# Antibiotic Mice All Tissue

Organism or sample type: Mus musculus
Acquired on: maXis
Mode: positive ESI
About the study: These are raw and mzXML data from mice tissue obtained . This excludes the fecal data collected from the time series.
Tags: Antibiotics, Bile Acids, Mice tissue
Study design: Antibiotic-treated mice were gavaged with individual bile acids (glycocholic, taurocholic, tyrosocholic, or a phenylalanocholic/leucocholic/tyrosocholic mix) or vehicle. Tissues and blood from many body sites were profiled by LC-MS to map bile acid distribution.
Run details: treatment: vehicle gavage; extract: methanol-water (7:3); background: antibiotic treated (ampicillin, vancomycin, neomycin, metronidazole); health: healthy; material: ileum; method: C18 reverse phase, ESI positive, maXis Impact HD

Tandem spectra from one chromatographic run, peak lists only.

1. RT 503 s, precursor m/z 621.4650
270.9810;886 / 289.9377;918 / 291.9356;1661 / 307.2259;1028 / 309.9483;1060 / 331.9491;1970 / 337.2334;2318 / 338.2385;1368 / 354.9545;1282 / 393.9577;862 / 395.9619;1076 / 413.9684;1440 / 413.9947;997 / 415.9733;1495 / 455.9791;1559 / 457.9803;1028 / 475.9895;2373 / 477.9873;3940 / 493.9908;941 / 539.9977;10000 / 558.0014;2302 / 621.4603;8906

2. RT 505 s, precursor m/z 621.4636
208.9639;352 / 248.9737;369 / 269.9352;417 / 287.9461;347 / 291.9300;403 / 307.2189;1104 / 329.9554;478 / 337.2320;5376 / 338.2371;975 / 351.9566;819 / 373.9597;428 / 393.9697;1028 / 413.9693;1000 / 415.9678;1023 / 455.9829;637 / 475.9952;1107 / 477.9898;2063 / 478.9831;403 / 540.0025;4946 / 541.0044;637 / 558.0098;1160 / 621.4653;10000

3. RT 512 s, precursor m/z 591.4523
123.0944;104 / 140.1149;116 / 163.1391;129 / 175.1029;124 / 175.1507;112 / 177.0479;141 / 228.1436;109 / 255.1870;109 / 293.2038;3572 / 294.1757;109 / 294.2083;811 / 320.2538;95 / 321.2000;201 / 321.2360;3457 / 322.1973;121 / 322.2346;522 / 393.1161;100 / 589.8943;122 / 591.4540;10000

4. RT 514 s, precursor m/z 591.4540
104.1011;131 / 109.0901;160 / 119.0799;113 / 125.0803;201 / 157.1184;107 / 173.1320;116 / 212.1390;122 / 236.2201;126 / 253.1874;141 / 293.1333;139 / 293.2027;3237 / 294.2143;546 / 295.2065;184 / 297.2128;122 / 321.2367;3496 / 321.7240;115 / 322.2399;621 / 376.7123;109 / 533.2245;145 / 591.4529;10000

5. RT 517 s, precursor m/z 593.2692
161.1318;673 / 192.1194;468 / 281.2339;599 / 291.2383;673 / 293.2025;3120 / 294.2063;994 / 321.2419;1199 / 322.3126;550 / 397.1581;468 / 431.1786;640 / 460.2253;1289 / 461.2423;747 / 501.1836;484 / 533.2035;862 / 533.2521;4573 / 534.2088;476 / 534.2623;1445 / 547.2883;657 / 564.2317;723 / 565.1328;476 / 591.4528;8984 / 593.2693;10000

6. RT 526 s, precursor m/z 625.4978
121.0823;348 / 145.1037;373 / 167.1425;451 / 177.0506;324 / 191.1311;324 / 214.9886;353 / 279.2303;427 / 289.9421;348 / 290.0003;363 / 309.9419;388 / 351.9583;451 / 393.9709;995 / 413.9684;343 / 415.9697;427 / 455.9819;633 / 475.9796;677 / 516.3873;324 / 540.0065;1864 / 558.0060;510 / 622.0218;10000 / 622.4518;343 / 623.0229;3535

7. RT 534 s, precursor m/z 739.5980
99.0784;432 / 101.0592;505 / 177.1100;842 / 184.0721;2043 / 185.0710;601 / 187.0755;425 / 301.1212;425 / 381.2343;806 / 381.2925;10000 / 382.2498;454 / 382.2975;2629 / 383.3000;439 / 442.3182;505 / 449.3232;476

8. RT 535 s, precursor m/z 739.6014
140.0332;278 / 140.9206;269 / 162.1300;274 / 172.1053;283 / 184.0743;2236 / 186.0761;420 / 219.1618;297 / 229.1366;361 / 279.1157;329 / 336.9364;347 / 355.2692;338 / 381.2325;557 / 381.2906;10000 / 382.2968;1880 / 383.3045;342 / 385.1932;306

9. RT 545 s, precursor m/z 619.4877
125.9900;931 / 168.0032;891 / 204.9716;1259 / 208.9910;905 / 269.9303;1926 / 288.9323;1022 / 289.9364;1180 / 291.9347;1428 / 311.9490;1114 / 329.9594;1154 / 331.9495;1638 / 393.9713;2910 / 413.9832;996 / 415.9648;1533 / 416.9616;891 / 419.1995;891 / 455.9864;2634 / 456.9950;1284 / 475.9863;1730 / 477.9822;4666 / 540.0045;10000 / 558.0122;5532

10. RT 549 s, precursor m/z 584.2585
162.1365;250 / 173.1346;284 / 175.1446;287 / 188.1143;456 / 189.1615;206 / 201.1677;223 / 227.1135;240 / 258.1003;202 / 271.1019;294 / 285.1375;209 / 286.1268;2815 / 287.1337;368 / 298.1503;260 / 298.9747;209 / 299.1359;10000 / 300.1354;1610 / 301.1411;290 / 353.8774;202 / 367.2815;233 / 491.3709;429 / 543.1807;223 / 584.2588;1036

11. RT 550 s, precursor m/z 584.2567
171.0637;237 / 186.1044;222 / 187.1561;264 / 224.1022;237 / 227.0454;222 / 227.0942;381 / 227.1154;694 / 228.1102;302 / 241.1939;231 / 253.1250;237 / 269.1030;512 / 271.1037;255 / 271.1402;761 / 274.0591;228 / 286.0962;299 / 286.1290;1888 / 287.1848;255 / 299.1353;10000 / 300.1407;3013 / 301.1259;260 / 309.2246;228 / 569.2378;246

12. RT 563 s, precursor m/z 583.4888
97.1001;544 / 109.1001;864 / 111.0815;424 / 121.1034;490 / 123.1199;435 / 125.1329;402 / 129.1085;413 / 135.1140;1056 / 153.1283;418 / 159.1131;665 / 165.0946;550 / 169.0973;424 / 217.1890;1672 / 221.1476;435 / 235.2024;1370 / 237.1225;446 / 253.2121;1199 / 285.2384;803 / 286.1307;3367 / 287.1279;561 / 299.1349;10000 / 300.1414;1326

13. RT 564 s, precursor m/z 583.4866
95.0851;371 / 107.0837;360 / 149.1216;419 / 157.1214;325 / 161.1362;338 / 163.1462;338 / 165.0875;444 / 165.1234;319 / 211.0842;463 / 211.1439;314 / 217.1893;931 / 227.1104;468 / 235.2119;311 / 253.2148;314 / 271.1076;565 / 283.1028;327 / 286.1262;4170 / 287.1329;398 / 297.1217;417 / 299.1352;10000 / 300.1374;1109 / 301.1499;308

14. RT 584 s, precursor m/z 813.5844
115.0769;571 / 134.1202;561 / 151.1194;571 / 175.1386;1104 / 177.1533;599 / 184.0447;590 / 184.0713;10000 / 185.0379;647 / 190.8973;685 / 191.1244;828 / 215.1561;1018 / 234.9138;666 / 251.1837;695 / 271.2077;590 / 273.1950;628 / 291.2202;723 / 381.3301;599 / 418.2869;609 / 604.5302;657 / 629.5425;923 / 733.4623;609 / 810.5797;1808

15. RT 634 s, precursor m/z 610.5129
81.0680;417 / 118.0828;424 / 133.1038;496 / 135.1140;503 / 171.1121;525 / 199.1079;431 / 201.1567;417 / 252.2640;647 / 253.2718;439 / 255.2773;446 / 264.2079;424 / 264.2640;10000 / 265.2686;3601 / 282.2775;1460 / 283.0982;539 / 283.2773;683 / 337.2544;410 / 438.7859;460 / 525.8423;496

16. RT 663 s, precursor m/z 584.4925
135.0032;379 / 176.0628;1239 / 282.2521;507 / 286.9801;372 / 408.1672;392 / 463.3366;411 / 584.4997;10000

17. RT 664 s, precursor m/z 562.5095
82.0633;408 / 99.0825;395 / 134.0202;434 / 165.1238;388 / 252.2659;2300 / 264.2640;10000 / 265.2375;453 / 265.2654;2137 / 266.2631;486 / 279.0509;447 / 282.2757;2551 / 559.5092;1833 / 560.5049;369

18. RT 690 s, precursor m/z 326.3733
132.9860;639 / 186.2173;1242 / 187.2239;667 / 191.0252;566 / 326.3734;10000

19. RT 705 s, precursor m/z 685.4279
135.0192;10000 / 138.9138;5406 / 176.0464;5338 / 218.9135;5473 / 240.9716;4594 / 315.2263;4594 / 326.9384;4256

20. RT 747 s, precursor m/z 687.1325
99.0800;1109 / 117.0899;3540 / 175.1297;2021 / 186.1232;3403 / 233.1715;1525 / 244.1659;1639 / 248.1642;1683 / 267.1775;1289 / 273.1835;3142 / 302.2052;1519 / 380.2456;2432 / 389.2442;1591 / 438.2858;3662 / 438.7914;1705 / 447.2913;3147 / 467.3019;1951 / 505.3243;2388 / 563.3721;2432 / 621.4163;2383 / 679.4609;1759 / 685.4288;2781 / 687.1334;10000

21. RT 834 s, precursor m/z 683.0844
111.0645;376 / 175.9871;476 / 231.1205;420 / 318.9751;357 / 537.0292;420 / 540.0010;645 / 621.9054;395 / 621.9709;2598 / 622.0309;10000 / 623.0374;1447 / 646.1387;457
